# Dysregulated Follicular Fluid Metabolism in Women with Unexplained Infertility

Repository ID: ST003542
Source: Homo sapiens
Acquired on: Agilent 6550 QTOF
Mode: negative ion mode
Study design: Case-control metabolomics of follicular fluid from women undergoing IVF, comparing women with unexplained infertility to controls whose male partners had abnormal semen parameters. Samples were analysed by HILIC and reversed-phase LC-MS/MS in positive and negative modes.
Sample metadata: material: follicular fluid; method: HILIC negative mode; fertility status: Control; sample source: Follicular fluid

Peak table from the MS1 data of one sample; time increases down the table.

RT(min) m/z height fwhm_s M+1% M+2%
19.15 162.0147 3.3e3 212 - -
19.23 367.2345 4.1e3 262 - -
19.52 395.2659 7.5e3 255 - -
19.52 343.1001 2.0e3 118 - -
19.52 146.0200 1.7e3 224 - -
19.55 573.4833 4.3e3 205 - -
19.55 371.0965 2.0e3 218 - -
19.67 366.2407 2.8e3 236 - -
19.71 357.0807 2.1e3 245 - -
19.82 307.0275 1.7e3 168 - -
19.89 394.2717 5.3e3 259 - -
20.02 343.0963 1.8e3 32 - -
20.24 331.0849 1.9e3 45 - -
20.55 343.1011 2.0e3 44 - -
20.57 390.9742 2.0e3 26 - -
20.57 470.9791 1.9e3 26 - -
20.57 482.9792 1.9e3 35 - -
20.57 406.9693 1.8e3 23 - -
20.57 420.9831 1.7e3 43 - -
20.58 464.9852 2.0e3 35 - -
20.58 438.9792 1.8e3 32 - -
20.63 388.9772 3.4e3 26 - -
20.63 370.9855 2.6e3 35 - -
20.63 368.9718 2.6e3 20 - -
20.63 452.9856 2.0e3 43 - -
20.63 484.9884 1.8e3 32 - -
20.63 432.9809 1.8e3 27 - -
20.68 350.9800 4.0e3 21 - -
20.68 338.9814 2.1e3 37 - -
20.68 382.9851 2.1e3 32 - -
20.68 400.9779 1.8e3 35 - -
20.75 300.9843 2.3e3 20 - -
20.75 318.9745 2.1e3 21 - -
20.75 343.0999 1.7e3 40 - -
20.77 268.9787 2.8e3 20 - -
20.77 288.9851 2.7e3 22 - -
20.77 332.9890 2.2e3 28 - -
20.85 250.9887 2.0e3 14 - -
20.85 256.9793 1.9e3 22 - -
20.90 238.9889 2.5e3 18 - -
20.90 666.0401 2.3e3 22 - -
20.90 148.9480 1.8e3 19 - -
20.96 149.9898 1.1e4 17 - -
20.96 105.9568 1.9e3 14 - -
21.00 100.9426 2.2e4 11 - -
21.04 698.8982 3.3e3 15 - -
21.09 648.9006 2.0e3 13 - -
21.13 532.9150 2.8e3 18 - -
21.17 248.9673 3.2e6 15 2 -
21.17 471.9314 6.2e3 13 - -
21.17 560.8632 2.7e3 13 - -
21.21 241.0424 2.8e3 17 - -
21.30 346.8632 2.1e3 42 - -
21.30 479.3454 2.0e3 34 - -
21.34 466.2977 4.5e3 32 - -
21.34 180.9844 2.8e3 21 - -
21.38 135.9665 9.9e3 14 - -
21.38 421.2168 8.1e3 14 27 -
21.38 485.2682 4.1e3 16 - -
21.38 280.9793 2.4e3 24 - -
21.38 529.2906 2.3e3 14 - -
21.38 230.9806 2.2e3 27 - -
21.38 513.2986 2.0e3 16 - -
21.44 337.1968 2.2e4 16 19 -
21.44 381.2231 1.2e4 16 21 -
21.44 251.0132 1.1e4 13 - -
21.44 441.2427 8.1e3 13 23 -
21.44 321.2025 7.9e3 16 17 -
21.44 425.2481 6.3e3 16 25 -
21.44 469.2742 3.4e3 16 - -
21.44 130.9887 2.7e3 27 - -
21.44 196.9794 2.4e3 18 - -
21.44 192.9837 2.0e3 33 - -
21.50 293.1723 1.2e5 14 14 4
21.50 309.1667 6.5e4 16 14 -
21.50 353.1925 3.6e4 16 17 6
21.50 397.2173 1.7e4 16 18 -
21.50 351.1288 3.4e3 19 24 -
21.53 265.1418 3.9e5 17 12 4
21.53 339.1924 1.3e5 32 18 5
21.53 323.0984 9.4e3 19 17 -
21.53 489.2659 2.0e3 27 - -
21.53 398.1525 1.8e3 58 - -
21.53 367.1195 1.8e3 19 - -
21.61 399.1093 1.9e3 63 - -
21.61 170.9835 1.8e3 31 - -
21.66 325.1771 1.9e5 34 18 4
21.66 465.2942 1.3e4 39 - -
21.66 383.1340 8.9e3 34 22 -
21.66 385.1231 3.3e3 27 40 -
21.69 161.0055 1.9e3 20 - -
21.71 311.1617 2.0e5 30 17 5
21.71 371.1092 3.6e3 54 24 -
21.71 279.1202 1.8e3 31 - -
21.75 369.1182 1.0e4 50 21 -
21.81 152.9832 2.5e3 15 - -
21.87 473.2722 1.2e4 17 28 -
21.87 337.1904 2.9e3 17 - -
21.87 323.1589 2.1e3 34 - -
21.88 297.1458 6.0e4 31 17 5
21.88 112.9816 1.7e4 21 - -
21.88 355.1029 3.6e3 40 25 -
21.90 616.4489 3.4e3 31 36 -
21.94 663.4174 2.1e3 19 - -
21.99 126.9012 2.8e5 13 - -
21.99 590.4338 7.9e3 29 37 -
21.99 399.1446 3.2e3 25 - -
21.99 307.1505 2.0e3 14 - -
21.99 196.8370 1.7e3 16 - -
22.04 604.4498 2.8e4 29 36 10
22.04 397.1495 7.3e3 25 - -
22.04 691.4498 1.9e3 19 - -
22.05 618.4644 8.3e3 26 37 13
22.05 210.9876 1.8e3 22 - -
22.09 385.1251 2.9e3 20 - -
22.13 146.9830 1.9e3 27 - -
22.36 110.9720 5.5e3 21 - -
22.60 199.0007 3.7e3 39 - -
22.83 146.9618 1.9e3 20 - -
